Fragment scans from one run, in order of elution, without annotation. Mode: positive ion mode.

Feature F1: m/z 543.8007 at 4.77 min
116.0704 93.21
129.1014 39.14
183.1479 33.76
213.0859 49.37
229.1541 92.33
233.1395 60.89
252.0772 63.04
268.1062 42.58
296.1031 34.79
353.2267 100.00

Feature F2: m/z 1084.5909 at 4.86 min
227.1018 34.74
344.1811 100.00
345.1835 27.47
365.2178 19.42
583.3234 50.15
609.3376 20.58
638.3468 24.48
926.4904 37.01
927.4936 36.74
1032.6079 23.51

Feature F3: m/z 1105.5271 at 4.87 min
183.1472 6.34
229.1531 7.54
245.1157 5.50
344.1762 10.80
638.3397 4.88
927.5096 4.57
991.5402 4.50
1084.5449 4.84
1085.5615 4.96
1105.5256 100.00

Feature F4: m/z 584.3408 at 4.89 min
110.0706 25.34
129.1025 35.60
158.0613 31.32
215.1385 100.00
229.1539 58.15
243.1470 47.34
324.0940 34.28
324.2048 26.81
342.2148 33.06
558.0157 45.46

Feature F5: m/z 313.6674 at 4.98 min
116.0704 20.81
163.0614 13.20
185.0678 12.63
188.0442 58.11
205.0709 21.66
206.0553 42.29
231.1243 35.79
273.1341 100.00
274.1348 19.24
301.1256 15.71

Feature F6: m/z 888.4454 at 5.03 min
155.0807 12.10
229.1540 62.30
230.1568 12.89
252.1365 7.46
286.1746 21.42
344.1770 7.89
359.1582 32.96
383.2269 100.00
384.2303 25.88
506.2248 8.35

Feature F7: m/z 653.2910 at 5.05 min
110.0711 6.81
120.0819 10.29
213.0619 7.89
217.1180 26.98
280.1437 7.17
296.1030 37.92
324.0967 100.00
325.1005 13.93
326.1020 6.32
437.1812 18.58

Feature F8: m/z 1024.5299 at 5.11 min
245.1118 80.18
295.1639 83.45
392.2178 81.45
511.2884 43.90
539.2835 93.31
540.2858 39.50
583.3216 57.91
652.3659 100.00
653.3690 38.96
780.4272 40.01

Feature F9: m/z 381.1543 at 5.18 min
84.0784 8.98
105.0338 100.00
106.0371 17.20
110.0714 12.24
156.0756 7.99
163.0627 8.63
186.1021 12.24
219.1700 9.74
231.1215 14.17
381.1533 20.81

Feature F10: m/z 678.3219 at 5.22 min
183.1482 100.00
211.1442 79.54
212.1444 15.01
258.0506 30.74
325.1285 97.41
326.1320 27.71
326.2067 36.35
353.1237 72.12
450.1761 19.20
451.1830 15.28

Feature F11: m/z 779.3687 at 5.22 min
129.1006 4.20
198.1223 6.93
226.1185 13.39
229.1523 4.43
280.1439 55.18
281.1452 16.78
308.1384 100.00
309.1412 19.41
355.1585 6.07
472.2385 20.68

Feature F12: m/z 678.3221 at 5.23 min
183.1497 92.87
211.1430 100.00
229.1537 12.63
240.0374 19.90
258.0502 35.25
325.1287 95.56
326.1296 21.80
326.2063 21.12
353.1217 60.01
354.1238 16.94

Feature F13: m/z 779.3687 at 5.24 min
226.1181 7.58
280.1435 58.74
281.1467 11.18
308.1382 100.00
309.1422 26.05
355.1607 7.20
357.1802 3.38
455.2115 4.10
472.2376 14.84
473.2362 6.45

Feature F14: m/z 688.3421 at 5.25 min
116.0689 12.27
183.1493 57.32
211.1437 58.30
250.0654 13.87
326.2076 29.49
335.1494 100.00
336.1515 24.88
363.1426 60.74
364.1447 22.23
460.1948 17.11

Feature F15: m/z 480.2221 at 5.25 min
110.0722 40.77
115.0838 21.40
129.1006 18.30
167.0583 17.68
203.1071 17.36
238.0956 33.03
266.0883 25.90
266.1263 100.00
267.1269 22.33
284.2047 18.30

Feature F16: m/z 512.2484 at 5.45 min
167.1150 3.05
185.0698 8.13
195.0542 5.51
212.0831 11.23
213.0639 8.56
262.1320 4.71
280.1436 100.00
281.1466 17.80
308.1375 21.88
309.1428 6.41

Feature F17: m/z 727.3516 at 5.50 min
183.1486 55.22
211.1425 49.88
212.1454 14.42
229.1569 8.83
326.2065 32.67
374.1597 100.00
375.1644 26.76
402.1560 45.95
403.1590 11.13
499.2073 11.89

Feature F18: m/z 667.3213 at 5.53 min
213.0663 4.69
264.1128 100.00
265.1153 15.05
292.1077 81.79
293.1099 14.55
294.1120 3.54

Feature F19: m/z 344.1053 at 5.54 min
105.0329 33.33
116.0709 25.12
167.0603 29.76
185.0700 24.62
250.0612 29.00
250.0974 22.00
267.0872 14.84
268.0712 51.46
335.1497 100.00
336.1515 19.30

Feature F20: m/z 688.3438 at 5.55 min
116.0709 13.54
183.1488 83.59
211.1440 70.80
250.0596 13.17
268.0714 33.11
326.2061 23.02
335.1487 100.00
336.1516 21.22
363.1433 59.18
460.1963 19.69

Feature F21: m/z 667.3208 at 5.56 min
110.0731 11.59
120.0777 10.88
263.1345 10.11
264.1124 100.00
265.1172 20.12
292.1069 89.31
293.1087 26.46
294.1134 10.17
360.1895 13.78
622.0252 21.26

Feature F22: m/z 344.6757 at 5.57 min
105.0332 46.78
116.0710 23.52
250.0597 49.15
253.0974 12.62
267.0888 21.25
268.0706 86.18
279.0900 14.17
293.0999 21.17
335.1502 100.00
336.1502 33.06

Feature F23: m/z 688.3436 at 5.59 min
116.0705 25.56
183.1489 86.04
211.1438 59.18
268.0721 29.79
326.2053 20.75
335.1481 100.00
336.1527 18.01
363.1428 74.46
364.1474 15.94
460.1956 21.25

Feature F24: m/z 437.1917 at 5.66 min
110.0715 29.57
140.1115 16.35
153.0902 14.09
159.0797 18.96
185.0949 14.61
195.0999 15.31
290.1501 13.75
303.1130 16.87
357.6599 13.92
437.1910 100.00

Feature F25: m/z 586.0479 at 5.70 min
129.1004 13.92
171.1124 13.21
201.1255 20.03
280.1446 20.59
356.1917 11.79
393.9642 11.93
413.9865 14.34
475.9895 15.20
558.0150 100.00
586.0433 24.01

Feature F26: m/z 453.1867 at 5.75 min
101.0224 21.58
101.0724 18.80
110.0706 38.28
120.0818 27.15
129.1031 24.13
155.0963 34.81
263.1631 19.49
335.1403 18.80
399.1689 21.35
453.1825 100.00

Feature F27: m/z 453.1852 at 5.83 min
110.0713 14.70
116.0689 16.66
155.0897 11.73
156.0842 10.49
167.0648 11.24
268.1231 13.95
304.1705 10.62
314.1260 15.55
339.1953 14.32
453.1869 100.00

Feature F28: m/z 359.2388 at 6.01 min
133.0660 10.40
140.0481 5.34
145.1023 6.48
167.0594 8.29
185.0712 17.96
195.0549 5.17
213.0670 6.59
214.0719 7.16
314.1326 6.02
359.2387 100.00

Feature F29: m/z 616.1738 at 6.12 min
293.2226 11.35
354.0941 11.07
354.9400 14.89
437.1876 14.89
539.9992 13.76
557.1613 47.24
558.0023 11.63
558.1634 20.42
614.1786 14.18
616.1752 100.00

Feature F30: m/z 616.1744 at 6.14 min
120.0784 10.52
335.1586 8.78
337.1032 14.10
463.1620 8.68
496.2397 9.22
557.1595 40.45
558.1625 21.69
559.1828 10.74
614.1809 9.76
616.1754 100.00

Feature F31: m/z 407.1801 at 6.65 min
84.0803 10.28
101.0744 13.24
152.0836 13.24
179.9898 11.97
237.1214 10.99
270.0993 10.28
289.1719 13.94
290.8448 10.28
296.1473 19.02
407.1822 100.00

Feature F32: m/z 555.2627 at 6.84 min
124.9387 11.79
198.9740 78.76
216.9891 13.81
229.1581 12.95
361.2061 10.72
463.2165 100.00
464.2174 15.28
465.2247 11.79
473.3464 23.14
555.2654 35.03

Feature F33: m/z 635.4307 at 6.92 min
144.0708 3.05
186.1295 3.14
315.2029 3.35
320.8746 3.09
365.1356 10.94
366.1434 4.18
493.1362 3.31
505.2603 3.35
624.2314 3.96
635.4318 100.00

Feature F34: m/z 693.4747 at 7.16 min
237.2251 5.44
249.0754 5.06
301.1389 4.52
413.2594 5.17
523.4608 6.46
549.4897 12.22
550.4889 15.77
551.4940 10.98
602.0082 5.06
693.4724 100.00

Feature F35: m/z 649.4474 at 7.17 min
133.0937 2.47
164.0138 2.34
191.0290 2.34
244.1263 2.79
253.1956 2.40
301.1403 3.34
306.9781 2.69
327.2271 4.06
421.2570 2.89
649.4469 100.00

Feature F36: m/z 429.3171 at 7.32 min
86.0961 7.33
197.0790 7.42
229.0476 7.42
261.1324 6.89
301.1447 6.81
324.3237 12.83
366.8683 7.51
371.2061 8.73
389.1624 6.89
429.3172 100.00

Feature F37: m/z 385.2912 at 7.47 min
109.1034 10.15
147.1167 10.57
162.0570 11.41
226.1029 10.29
319.0647 10.71
321.0526 10.99
327.2287 42.55
383.2137 12.51
383.4379 10.71
385.2906 100.00

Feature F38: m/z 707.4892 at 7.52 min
136.1217 2.07
327.2253 2.62
563.4935 4.18
564.2486 1.97
564.5046 5.92
565.5151 2.02
566.5154 2.22
592.2179 2.14
600.5720 1.94
707.4894 100.00

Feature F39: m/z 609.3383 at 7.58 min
107.9707 2.03
227.1175 1.98
293.2090 2.47
302.1482 2.42
313.2108 2.39
321.2377 3.13
327.2254 10.71
328.2300 6.04
329.2310 3.41
609.3384 100.00

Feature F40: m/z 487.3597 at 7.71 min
117.0692 7.86
169.0413 7.98
183.0778 8.83
192.1462 8.22
209.0596 7.86
217.0995 7.86
269.1985 7.62
378.1860 14.75
438.3042 8.59
487.3558 100.00

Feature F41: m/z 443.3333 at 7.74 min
97.0310 9.91
140.0693 8.34
147.0758 8.47
204.1512 9.00
219.0750 8.73
247.0906 8.08
275.1602 8.61
377.8305 9.12
413.8488 8.61
443.3317 100.00

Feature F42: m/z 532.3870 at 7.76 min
87.0440 19.05
101.0964 32.07
102.0640 18.54
108.0890 24.55
115.0779 32.84
133.0869 19.05
157.1236 18.79
209.1200 26.06
343.2217 19.80
532.3882 100.00

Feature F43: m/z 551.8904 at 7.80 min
117.0907 100.00
140.0693 74.80
200.1355 64.89
260.1296 71.00
309.2428 58.01
327.2277 60.30
333.2082 82.42
395.1723 55.71
505.3410 83.20
549.3176 78.61

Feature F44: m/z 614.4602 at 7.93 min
144.0666 100.00
145.0701 21.90
186.0770 18.38
301.1408 27.88
322.2354 48.56
327.2276 35.55
328.2284 19.84
336.2555 18.18
355.2284 19.42
370.2597 42.97

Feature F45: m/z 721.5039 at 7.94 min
99.0839 15.27
121.0992 14.72
184.0749 25.83
199.0878 15.82
325.2738 15.82
549.4867 35.28
577.5208 41.82
578.5197 15.09
622.0240 16.19
721.5062 100.00

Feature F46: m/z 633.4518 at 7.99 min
301.1377 3.44
305.2462 4.01
308.1077 3.03
323.2003 2.95
327.2266 4.43
329.2420 3.67
351.2471 4.54
365.1877 3.71
495.4032 2.91
633.4523 100.00

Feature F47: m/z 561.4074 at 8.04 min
117.0956 30.00
211.0941 77.98
233.0824 51.22
245.1252 44.80
305.2414 33.59
309.2125 32.01
351.2479 100.00
352.2534 36.79
501.3336 38.79
559.3777 31.59

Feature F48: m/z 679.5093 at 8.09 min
305.2440 13.89
349.2278 3.57
349.2694 7.46
351.2500 100.00
352.2529 20.06
353.2640 7.86

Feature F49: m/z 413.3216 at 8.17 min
91.0561 12.05
109.1055 12.23
137.1277 12.05
149.9219 11.70
156.1030 13.83
210.9174 12.23
224.0484 11.35
327.0787 17.20
411.4702 13.12
413.3186 100.00

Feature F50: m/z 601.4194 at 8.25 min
149.0599 28.03
163.1113 27.88
267.1230 48.29
313.1976 27.56
323.1845 100.00
327.2301 25.78
389.2474 62.06
415.1702 43.60
447.2932 56.88
505.3405 25.29

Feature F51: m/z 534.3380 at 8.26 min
205.1294 12.07
249.1130 8.53
251.0412 12.07
307.1087 15.61
363.1720 15.50
366.1547 8.42
422.2146 33.11
423.2148 8.53
497.2749 8.97
534.3396 100.00

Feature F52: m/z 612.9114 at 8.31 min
151.1461 12.80
197.1172 12.61
307.1754 15.02
307.2048 15.57
327.2298 47.87
361.1458 14.09
389.2559 12.43
505.3429 17.81
513.1949 12.61
612.9104 100.00

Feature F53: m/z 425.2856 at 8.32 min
98.9692 11.02
131.0880 10.53
132.9975 12.50
135.9641 10.69
142.9493 11.51
174.9929 10.69
201.9956 11.35
280.1648 10.69
298.9997 11.02
425.2876 100.00

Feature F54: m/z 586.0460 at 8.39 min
234.1485 35.42
242.1021 21.96
263.1487 24.90
268.9897 20.30
280.1543 47.61
301.1394 35.62
475.9919 31.37
558.0129 100.00
559.0106 23.06
586.0463 28.42

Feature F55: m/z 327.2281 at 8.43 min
79.0525 10.08
83.0590 8.51
87.0237 7.90
114.0902 8.62
141.0992 8.14
161.1398 9.11
213.1287 8.02
244.1314 8.26
247.1124 8.26
327.2268 100.00

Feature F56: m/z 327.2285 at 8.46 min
109.1064 13.10
124.0946 11.22
177.1672 11.40
180.1738 11.22
182.9970 11.22
186.2352 10.55
220.1205 11.05
285.2749 10.71
325.2071 17.52
327.2291 100.00

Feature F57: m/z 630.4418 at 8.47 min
301.1427 61.72
351.2517 86.43
389.2490 100.00
447.2920 61.33
448.2942 61.33
505.3352 55.13
561.3606 57.18
563.3763 54.74
564.3776 52.69
621.4215 51.42

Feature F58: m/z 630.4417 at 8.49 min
115.0742 33.86
117.0915 54.83
175.1304 53.03
301.1387 32.06
313.1969 35.89
331.2095 61.38
389.2532 100.00
447.2909 67.72
505.3291 74.02
621.4177 46.26

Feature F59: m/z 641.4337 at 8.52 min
301.1380 6.06
313.1945 7.28
330.1882 6.52
331.2049 6.93
332.2528 13.16
333.2579 8.80
389.2538 10.02
505.3346 12.76
621.4106 7.75
641.4291 100.00

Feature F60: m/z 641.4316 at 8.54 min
175.1312 7.76
313.2152 7.84
327.2273 7.53
329.2244 8.56
332.2543 24.01
333.2739 8.24
351.2525 8.32
389.2518 10.54
621.4158 7.76
641.4298 100.00

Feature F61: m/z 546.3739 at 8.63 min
207.0658 8.54
327.2253 7.70
336.1729 7.87
416.2360 7.37
432.2420 7.96
434.2450 22.86
435.2605 9.63
437.2114 8.12
489.3161 10.30
546.3719 100.00

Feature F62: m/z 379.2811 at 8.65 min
107.0761 46.14
157.1054 43.41
214.2524 100.00
219.0777 42.31
221.8639 39.55
222.0652 37.92
267.0695 40.11
267.0955 37.35
288.0682 42.85
377.2973 56.59

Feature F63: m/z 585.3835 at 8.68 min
227.1244 10.69
235.1318 10.06
271.1846 10.24
421.2536 46.19
422.2570 13.29
455.9812 14.92
475.9936 10.33
558.0143 100.00
559.0125 20.40
585.3810 17.07

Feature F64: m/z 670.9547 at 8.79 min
146.9120 13.55
175.1306 18.23
222.1604 13.72
229.1547 14.55
327.2273 16.05
347.1421 14.38
421.2591 14.05
447.2973 13.72
623.0258 22.25
670.9564 100.00

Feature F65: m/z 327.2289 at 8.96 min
91.0561 11.90
95.0895 11.41
105.0720 10.13
131.0880 14.95
135.1147 10.45
157.0755 10.77
213.0849 10.45
262.0540 10.29
325.3049 10.77
327.2295 100.00

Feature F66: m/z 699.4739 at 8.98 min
117.0920 5.20
206.1383 6.53
233.1773 7.28
327.2286 9.24
331.2088 6.41
389.2565 6.12
447.2884 6.41
524.4733 8.72
563.4962 6.12
699.4730 100.00

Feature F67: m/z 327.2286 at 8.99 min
103.0564 10.82
111.1162 14.98
138.0908 8.74
152.0640 9.01
163.1469 8.74
177.1716 8.87
192.8743 8.87
197.1712 12.34
251.9005 11.51
327.2283 100.00

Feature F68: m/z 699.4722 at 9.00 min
175.1391 8.63
283.2274 7.40
284.8119 10.28
327.2351 7.09
364.2501 10.58
389.2504 13.16
447.2924 7.50
524.4728 7.71
643.4497 7.81
699.4724 100.00

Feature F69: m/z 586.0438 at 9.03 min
189.0916 9.78
212.0187 9.67
287.2423 8.78
301.1398 8.89
309.9490 9.34
331.9666 14.62
393.9993 8.66
558.0136 100.00
559.0184 11.81
586.0446 40.04

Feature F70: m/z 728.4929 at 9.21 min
108.0855 8.56
175.1321 10.83
195.0008 36.65
537.4810 26.42
563.3688 11.50
589.5170 12.41
590.5156 9.36
591.5248 15.91
621.4069 8.99
728.4949 100.00

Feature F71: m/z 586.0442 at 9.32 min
164.9582 7.99
221.2246 7.43
352.9402 7.99
393.9610 7.91
413.9680 13.16
455.9919 15.09
475.9837 15.91
558.0117 100.00
559.0134 17.03
586.0432 44.80

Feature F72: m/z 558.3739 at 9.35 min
197.0828 31.98
236.1273 54.30
254.1375 70.95
305.1719 36.38
388.2451 59.77
446.2475 47.53
448.2620 41.50
500.3691 79.35
501.3699 49.73
558.3737 100.00

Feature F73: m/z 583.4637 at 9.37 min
89.0620 6.32
168.0114 6.93
221.1063 7.54
234.1261 6.85
327.2237 7.19
373.9554 6.32
414.0461 7.10
455.9973 8.23
475.9927 32.23
558.0147 100.00

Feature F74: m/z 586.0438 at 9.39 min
184.9676 9.68
267.9341 10.28
393.9698 11.70
413.9705 14.62
455.9883 10.88
475.9935 22.35
494.0001 7.65
558.0148 100.00
559.0137 11.48
586.0447 40.82

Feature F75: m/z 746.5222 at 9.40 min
117.0914 100.00
184.0727 42.16
389.2483 60.79
447.2937 48.78
505.3334 67.38
563.3737 73.54
603.5318 90.92
621.4189 43.14
679.4576 39.21
737.5005 41.43

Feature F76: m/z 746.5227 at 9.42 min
115.0801 46.95
117.0912 72.31
175.1314 73.24
195.0019 43.99
389.2503 87.06
447.2888 100.00
505.3325 68.70
603.5297 45.12
621.4136 43.77
685.4771 43.31

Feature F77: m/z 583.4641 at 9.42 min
138.0541 11.40
236.1231 11.97
238.1053 18.07
349.9573 11.51
391.9644 10.47
413.9706 10.93
455.9806 15.19
475.9891 25.10
558.0132 100.00
559.0187 25.44

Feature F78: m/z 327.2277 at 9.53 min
109.1054 16.52
135.1177 10.26
223.0733 10.89
256.2597 12.02
271.2074 9.64
283.2051 12.65
284.2984 14.01
325.2095 16.52
325.3253 15.15
327.2291 100.00

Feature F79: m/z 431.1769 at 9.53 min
84.9408 4.94
132.1093 3.90
135.0784 5.30
299.2708 3.80
401.1284 4.26
415.1475 7.70
416.1533 5.62
429.2825 3.95
429.3151 6.34
431.1766 100.00

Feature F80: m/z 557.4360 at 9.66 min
129.0680 1.25
149.9705 1.21
173.0706 1.56
178.1358 1.45
245.1147 1.38
333.0076 1.21
440.7082 1.30
505.4832 1.25
513.1226 1.25
557.4364 100.00

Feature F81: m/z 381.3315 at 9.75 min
114.0882 9.39
123.1178 6.14
147.1167 5.97
155.1433 7.08
202.7816 5.80
207.2098 5.80
263.2728 6.06
322.0719 6.23
379.2856 5.80
381.3318 100.00

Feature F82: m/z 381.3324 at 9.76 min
95.0847 8.20
107.0905 11.94
114.0924 8.69
123.1171 12.67
181.1623 10.25
261.2576 9.05
267.2027 8.56
273.1917 9.17
321.3197 11.46
381.3296 100.00

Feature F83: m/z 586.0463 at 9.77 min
213.0743 8.53
289.9460 10.71
393.9749 11.05
413.9732 15.75
455.9847 13.49
475.9885 24.72
494.0025 12.10
558.0143 100.00
559.0203 13.66
586.0477 48.05

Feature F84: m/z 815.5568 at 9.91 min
117.0906 9.89
157.1328 8.67
233.1701 10.42
362.1579 12.46
389.2513 10.63
438.2913 8.06
447.2949 10.09
505.3248 9.89
621.4124 8.87
815.5564 100.00

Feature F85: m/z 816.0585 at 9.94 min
117.0922 14.66
186.1212 6.28
233.1761 7.46
285.0533 6.21
313.1887 6.98
447.2842 9.49
503.3213 6.91
737.4938 8.03
814.5521 21.14
816.0567 100.00

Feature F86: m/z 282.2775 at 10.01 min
105.0701 72.31
112.9973 70.26
123.0385 60.16
150.0228 100.00
157.1030 71.63
165.0719 77.69
173.1334 86.47
192.8796 57.42
201.1272 58.11
241.1574 60.16

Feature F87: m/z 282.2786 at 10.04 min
107.0839 53.56
123.1177 83.94
134.0539 55.37
134.0964 48.80
149.0264 68.46
197.1331 76.17
201.1253 100.00
213.1274 48.22
241.1570 61.91
243.8825 50.00

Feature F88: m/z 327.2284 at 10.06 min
100.0776 7.46
109.0997 7.87
112.9909 7.05
142.0925 7.77
147.1176 9.22
186.2188 11.09
235.8937 7.87
285.3016 10.36
325.2114 29.32
327.2270 100.00

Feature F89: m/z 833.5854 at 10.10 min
97.0655 38.75
117.0913 95.95
157.1195 38.28
175.1328 61.96
186.1233 42.58
331.2066 41.14
389.2512 48.80
447.2866 100.00
505.3326 50.73
621.4169 37.08

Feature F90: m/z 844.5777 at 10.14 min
115.0721 5.88
186.1214 9.86
233.1723 5.98
447.2948 11.22
505.3340 8.55
561.3589 6.71
563.3795 6.32
621.4142 14.43
679.4614 9.96
844.5778 100.00

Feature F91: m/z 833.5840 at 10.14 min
108.0867 63.04
115.0747 61.13
117.0920 100.00
175.1317 54.54
389.2479 58.79
447.2885 52.98
505.3375 74.07
563.3755 74.66
621.4171 68.65
737.5029 66.16

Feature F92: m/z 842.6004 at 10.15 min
117.0910 90.92
175.1322 63.62
186.1234 79.10
233.1702 61.82
389.2473 94.53
447.2925 58.64
505.3311 81.84
621.4163 100.00
737.4966 71.39
795.5392 89.99

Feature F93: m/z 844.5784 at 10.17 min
117.0930 11.22
186.1220 5.99
233.1712 5.63
313.1935 5.90
389.2444 6.49
445.2740 7.03
447.2901 11.36
563.3782 6.45
737.4965 6.54
844.5788 100.00

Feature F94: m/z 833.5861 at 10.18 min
117.0910 100.00
175.1314 47.71
389.2490 66.94
447.2910 87.65
505.3322 65.92
563.3727 59.81
621.4196 49.78
679.4597 58.79
737.4973 34.94
795.5446 37.04

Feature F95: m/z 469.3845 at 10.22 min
145.0650 5.63
221.1864 5.37
243.0979 5.12
245.1539 5.04
271.0670 5.21
404.8162 5.12
448.9377 5.29
466.5350 6.31
467.3604 5.46
469.3839 100.00

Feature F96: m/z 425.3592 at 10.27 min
81.0675 7.97
93.0565 9.91
133.0662 7.85
174.9901 9.54
180.9912 7.73
189.1353 7.97
273.1523 7.73
422.3243 7.73
423.3000 10.75
425.3595 100.00

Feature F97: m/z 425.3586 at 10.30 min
83.0844 6.85
144.0087 7.55
156.9609 7.86
164.9979 6.85
174.0186 7.45
199.0204 9.77
283.1737 6.95
316.9237 7.45
405.2402 7.15
425.3585 100.00

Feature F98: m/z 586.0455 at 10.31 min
104.0496 8.88
127.9931 9.37
205.1150 8.88
245.9293 12.89
343.9711 8.64
393.9698 9.85
475.9883 15.70
558.0135 100.00
559.0156 12.16
586.0464 47.19

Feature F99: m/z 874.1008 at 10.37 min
175.1344 7.16
234.1753 6.41
389.2534 7.92
563.3732 6.76
679.4465 5.61
738.5073 8.77
764.1843 5.65
853.5795 8.41
872.5940 8.85
874.0995 100.00

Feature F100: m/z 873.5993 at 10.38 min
99.0800 6.54
157.1046 6.54
447.2944 12.79
448.2980 6.06
505.3306 6.57
621.4156 6.26
622.4340 6.54
679.4531 6.98
737.5045 6.81
873.5984 100.00

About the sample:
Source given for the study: environmental samples
Acquired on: maXis
Preparation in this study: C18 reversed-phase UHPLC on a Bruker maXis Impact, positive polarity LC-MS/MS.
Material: bacterial isolate
Setting: cave
Title: Cave Bacteria Metabolic Profiling
Tags: Cave Bacteria
Accession: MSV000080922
